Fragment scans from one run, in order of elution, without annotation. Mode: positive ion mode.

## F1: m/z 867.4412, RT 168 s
strong (>30%): 414.192 605.305 867.440
medium (5-30%): 110.045 120.056 127.063 129.077 143.058 155.060 169.112 171.058 189.067 211.125 226.101 226.137 235.103 244.115 260.113 263.125 283.125 285.140 286.126 300.111 301.138 339.157 344.157 355.155 382.175 400.190 415.195 450.232 457.210 577.310 606.305 622.031 639.376

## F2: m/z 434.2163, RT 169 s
strong (>30%): 70.032 110.044 129.077 263.125
medium (5-30%): 84.013 84.049 86.065 116.044 120.053 130.081 141.079 166.040 166.065 169.077 176.098 207.133 217.117 223.140 226.102 227.048 234.112 235.103 244.110 251.137 264.130 319.088 337.142 351.241 355.155 382.176 434.213
weak (<5%): 127.060 156.054 221.122 343.085 401.190

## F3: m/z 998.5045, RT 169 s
strong (>30%): 998.505
medium (5-30%): 229.085 342.174 399.200 597.269 598.275 630.330 631.332 682.360 710.357 711.364 866.448 867.451 981.482 982.478
weak (<5%): 240.117 339.159 343.172 351.156 353.206 369.170 402.229 425.214 453.209 466.230 482.261 498.269 521.265 522.274 579.258 613.303 683.363 712.362 767.378 768.394 868.451

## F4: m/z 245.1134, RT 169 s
strong (>30%): 120.055 154.051
medium (5-30%): 70.032 98.032 103.026 153.043 172.091 217.116 245.113
weak (<5%): 126.053 137.046 155.055

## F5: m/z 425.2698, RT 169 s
strong (>30%): 130.977 169.112 183.129 197.110 211.127
medium (5-30%): 70.032 86.066 112.964 116.044 126.030 129.077 148.989 155.058 167.001 170.116 184.132 212.130 215.121 310.201 312.183 425.273
weak (<5%): 98.947 120.054 331.939

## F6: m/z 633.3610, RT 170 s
strong (>30%): 183.129 211.127 292.117 293.102 310.129 339.193 520.274 633.360
medium (5-30%): 70.033 84.015 86.066 101.042 129.077 131.093 136.052 155.057 171.055 182.061 184.133 189.067 212.129 228.155 242.134 247.092 294.107 306.205 311.132 311.196 324.217 340.194 357.201 423.219 424.288 452.280 503.247 521.275

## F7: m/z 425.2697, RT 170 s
strong (>30%): 130.976 148.989 169.112 183.129 211.127
medium (5-30%): 70.032 98.032 98.946 100.962 112.963 116.044 120.056 126.028 127.062 129.077 136.051 155.060 167.001 170.115 184.132 197.110 212.130 215.123 244.149 269.922 274.918 287.935 289.931 310.201 351.948 393.965 413.969
weak (<5%): 82.948 86.065 245.922 309.943

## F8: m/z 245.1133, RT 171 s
strong (>30%): 120.055 154.052
medium (5-30%): 70.032 91.023 93.042 98.030 121.059 125.044 130.975 137.049 148.052 153.043 155.053 170.038 172.091 195.091 217.115 245.113

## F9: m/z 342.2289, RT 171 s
strong (>30%): 229.138
medium (5-30%): 70.032 84.012 86.066 110.042 115.062 120.054 129.076 130.976 143.092 148.987 183.091 183.128 211.125

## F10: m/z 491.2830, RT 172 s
strong (>30%): 136.051 229.138
medium (5-30%): 70.032 183.129 230.141 235.128
weak (<5%): 116.044 137.055

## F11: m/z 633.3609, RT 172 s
strong (>30%): 86.065 183.130 211.126 292.115 293.101 310.128 339.192 633.358
medium (5-30%): 70.032 86.031 110.043 127.062 129.077 143.057 143.093 147.053 155.061 171.055 182.062 184.134 189.068 199.097 212.129 226.102 242.137 247.095 294.104 300.109 311.128 324.219 341.242 423.217 452.283 503.248 520.272 521.279

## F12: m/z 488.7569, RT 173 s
strong (>30%): 229.138
medium (5-30%): 70.032 116.044 120.054 136.051 230.141 235.128 244.114
weak (<5%): 227.087 245.113

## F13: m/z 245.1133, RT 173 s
strong (>30%): 120.054 154.051
medium (5-30%): 70.032 98.031 103.026 153.043 172.091 245.114
weak (<5%): 121.058 137.046 155.054

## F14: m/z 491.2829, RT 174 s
strong (>30%): 70.032 136.052 229.138 245.113
medium (5-30%): 84.050 86.066 116.044 120.055 129.077 130.024 137.054 154.052 169.113 183.127 217.115 226.139 227.086 230.140 235.126 244.114 246.115 389.208
weak (<5%): 102.026 147.053 233.111 355.201

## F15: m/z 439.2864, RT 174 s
strong (>30%): 229.139 326.196
medium (5-30%): 70.032 86.066 98.031 126.029 183.129 195.093 211.127 230.142 327.199

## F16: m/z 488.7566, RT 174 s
strong (>30%): 116.044 229.138 245.114
medium (5-30%): 70.032 84.049 86.066 102.025 120.055 127.061 129.076 136.051 143.096 169.112 175.097 181.079 183.129 189.069 197.108 209.072 211.124 217.116 226.103 226.137 227.085 228.088 230.142 233.112 235.127 244.114 246.114 247.035 263.126 338.125 389.214 409.200 428.259

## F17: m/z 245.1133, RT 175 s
strong (>30%): 120.054 154.051
medium (5-30%): 70.032 98.031 103.026 111.999 121.058 153.043 155.054 172.091 245.113
weak (<5%): 137.047 217.115

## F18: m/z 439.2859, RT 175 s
strong (>30%): 229.138 326.197
medium (5-30%): 70.032 86.066 98.031 126.029 129.077 169.112 183.129 197.111 211.127 230.143 263.124 326.160 327.200
weak (<5%): 84.050 195.094

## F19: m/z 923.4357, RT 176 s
strong (>30%): 212.086 247.096 422.234 444.240 527.241 755.427 765.860 766.362 766.862 923.443
medium (5-30%): 86.065 116.043 155.059 183.131 184.086 189.065 203.047 213.090 286.125 309.147 316.140 445.242 482.293 528.256 606.289 660.311 660.812 708.338 721.339 737.385 738.396 767.362 822.412 865.905 866.407 920.528

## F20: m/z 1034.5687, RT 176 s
strong (>30%): 1034.568
medium (5-30%): 155.058 189.065
weak (<5%): 141.078 156.058 169.079 169.113 171.059 187.088 212.086 240.082 244.110 284.151 286.127 357.173 414.191 415.193 437.198 468.245 696.349 1030.523 1031.528

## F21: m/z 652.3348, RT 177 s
strong (>30%): 211.126 279.121
medium (5-30%): 70.032 136.052 183.129 233.112 261.109 280.125 374.199 442.192 652.335
weak (<5%): 212.129 443.197

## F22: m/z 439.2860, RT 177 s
strong (>30%): 183.129 229.139 326.197
medium (5-30%): 70.032 84.050 86.066 98.030 120.054 126.029 129.077 136.052 169.112 197.108 211.126 230.142 263.125 326.157 327.198
weak (<5%): 184.133 212.128

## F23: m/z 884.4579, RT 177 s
strong (>30%): 516.281 710.355 884.460
medium (5-30%): 70.032 115.059 120.054 127.061 129.076 155.056 171.057 184.087 189.069 201.085 226.101 229.083 230.088 240.120 244.115 288.181 297.144 342.177 351.157 369.172 370.178 399.204 466.225 482.267 517.284 521.271 597.269 598.277 622.035 682.366 711.364 767.366 882.470

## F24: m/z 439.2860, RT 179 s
strong (>30%): 183.129 211.127 229.138 326.198
medium (5-30%): 70.031 86.066 98.031 116.044 120.055 126.029 129.079 136.052 165.033 184.132 212.130 230.143 231.098 272.124 315.168 324.216 327.199
weak (<5%): 169.112 403.168

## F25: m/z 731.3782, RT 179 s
strong (>30%): 130.976 377.008 622.030
medium (5-30%): 116.043 129.076 148.990 167.001 171.055 226.138 227.088 326.159 386.012 397.020 602.021 623.030 644.008 731.377
weak (<5%): 127.060 155.058 169.115 240.118 371.168 389.179 638.214 673.848 714.384

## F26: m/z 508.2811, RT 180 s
strong (>30%): 136.051 155.059 183.129 217.117 229.138 233.113 244.151 252.120 261.110 337.214 365.209
medium (5-30%): 70.032 86.066 120.054 129.077 130.061 137.055 147.021 147.090 218.120 226.138 230.141 234.115 240.156 245.113 245.154 302.138 304.679 305.184 338.216 366.213 408.185 426.745 427.246 484.289 508.278

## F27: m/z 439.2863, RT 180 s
strong (>30%): 183.129 211.126 229.138
medium (5-30%): 70.032 86.066 98.031 116.044 184.132 212.130 324.218 326.197
weak (<5%): 126.029

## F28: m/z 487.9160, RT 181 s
strong (>30%): 84.050 116.044 120.054 129.078 169.113 217.117 226.138 227.087 245.113
medium (5-30%): 70.032 84.014 86.065 102.027 115.060 136.052 148.991 181.077 181.112 195.091 197.108 229.085 235.101 240.119 246.119 261.110 263.125 326.161 337.176 360.187 361.217 371.165 376.159 377.157 389.176 389.207 486.237

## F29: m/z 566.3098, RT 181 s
strong (>30%): 169.112 197.110 338.125 409.200 525.311
medium (5-30%): 70.032 155.059 170.115 173.072 195.058 241.066 254.136 255.083 310.204 312.156 329.184 339.132 393.217 410.206 410.243 437.198 438.200 446.268 526.315
weak (<5%): 86.065 143.094 171.055 365.219 523.329

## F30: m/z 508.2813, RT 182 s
strong (>30%): 70.032 120.055 136.051 155.059 183.130 217.116 229.138 233.113 244.150 261.109 337.214 365.211
medium (5-30%): 84.050 129.077 137.054 147.090 218.120 226.138 230.142 240.155 245.113 245.155 249.145 252.118 253.121 262.110 304.680 305.182 338.217 366.214 399.197 408.184 426.746 427.251 484.290 508.280

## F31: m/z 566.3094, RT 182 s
strong (>30%): 169.112 338.127 525.310
medium (5-30%): 70.033 84.013 86.030 86.066 116.042 120.054 127.062 129.077 130.977 143.095 155.060 170.116 171.056 173.069 186.104 197.108 211.123 214.101 226.102 226.133 284.111 310.131 312.152 329.187 336.192 339.131 339.190 409.205 410.241 437.200 438.196 446.267 485.279

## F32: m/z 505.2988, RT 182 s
strong (>30%): 70.032 120.054 136.051 155.059 183.130 217.116 226.138 229.138 244.151 337.214
medium (5-30%): 84.050 86.066 116.043 119.027 127.061 129.077 130.062 141.078 147.089 148.990 211.089 211.123 230.144 233.113 240.155 245.114 245.152 246.114 249.143 252.121 261.110 268.151 338.216 365.209 366.215 484.290

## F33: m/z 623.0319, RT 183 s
strong (>30%): 477.985 540.004 558.016 623.032
medium (5-30%): 287.935 289.932 290.916 331.944 351.952 393.964 413.970 415.966 455.983 457.978 475.989 541.005
weak (<5%): 269.924 291.926 311.937 329.948 353.946 373.956 395.959

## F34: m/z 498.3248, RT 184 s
strong (>30%): 127.061 155.059 268.151
medium (5-30%): 70.032 84.051 86.065 110.045 120.055 129.077 130.976 136.051 143.059 148.987 150.985 156.062 183.127 189.066 211.129 229.137 240.155 269.153 339.229
weak (<5%): 86.029 128.064 181.079 231.154

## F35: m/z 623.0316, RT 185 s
strong (>30%): 477.985 540.004 558.015 623.031
medium (5-30%): 269.924 289.931 331.944 351.951 353.947 373.958 393.964 413.970 415.967 455.983 457.978 475.990 541.006
weak (<5%): 125.965 287.935 290.916 291.926 311.936 329.947 333.939 395.960 478.981

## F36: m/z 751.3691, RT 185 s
strong (>30%): 166.064 197.110 233.113 261.110 263.125 326.161 360.183 489.230 751.370
medium (5-30%): 70.031 120.054 136.051 155.061 169.112 171.057 181.077 198.116 209.074 234.118 262.113 264.129 293.103 327.164 342.171 343.175 361.187 374.161 392.173 461.236 462.236 490.234 491.239 588.301
weak (<5%): 226.102 227.085 423.215

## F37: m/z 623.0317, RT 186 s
strong (>30%): 477.986 540.003 558.014 623.031
medium (5-30%): 269.924 289.931 290.915 291.927 331.944 351.950 353.946 373.956 393.963 413.970 415.966 455.982 457.978 475.989 541.006
weak (<5%): 125.966 287.936 311.937 329.948 333.939 395.959 559.019

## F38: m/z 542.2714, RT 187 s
strong (>30%): 169.113 263.125
medium (5-30%): 70.032 84.049 86.028 86.067 115.060 120.054 129.077 136.050 166.067 181.077 197.110 209.076 217.116 226.137 245.113 264.129 311.145 326.160 337.174 341.176 360.180 389.213 405.176 489.235 502.243 510.251
weak (<5%): 116.044 130.975 155.059 211.126 229.107 233.112 342.170 387.167

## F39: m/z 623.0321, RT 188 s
strong (>30%): 477.986 540.004 558.015 623.032
medium (5-30%): 269.924 287.936 289.931 291.927 331.944 351.951 393.964 413.972 415.967 455.982 457.979 475.989 541.007
weak (<5%): 125.965 290.916 311.938 329.948 333.940 353.947 373.958 395.960

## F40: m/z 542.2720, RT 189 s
strong (>30%): 70.033 169.112 263.124
medium (5-30%): 84.050 110.044 115.060 120.056 127.060 129.076 130.976 136.052 143.058 147.056 148.989 166.064 169.074 171.054 181.077 195.095 196.044 197.110 211.128 217.117 218.118 226.140 227.088 240.114 245.110 261.111 264.131 319.082 326.158 341.172 389.208 405.173 406.178

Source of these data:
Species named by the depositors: Skin microbe isolates
Mass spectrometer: impact HD
Setting: human skin isolate
Medium: TSB
Extract: SPE HLB, 100% MeOH elution
Material: culture extract of skin isolate
Data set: Human Skin Microbiome Isolates
Keywords: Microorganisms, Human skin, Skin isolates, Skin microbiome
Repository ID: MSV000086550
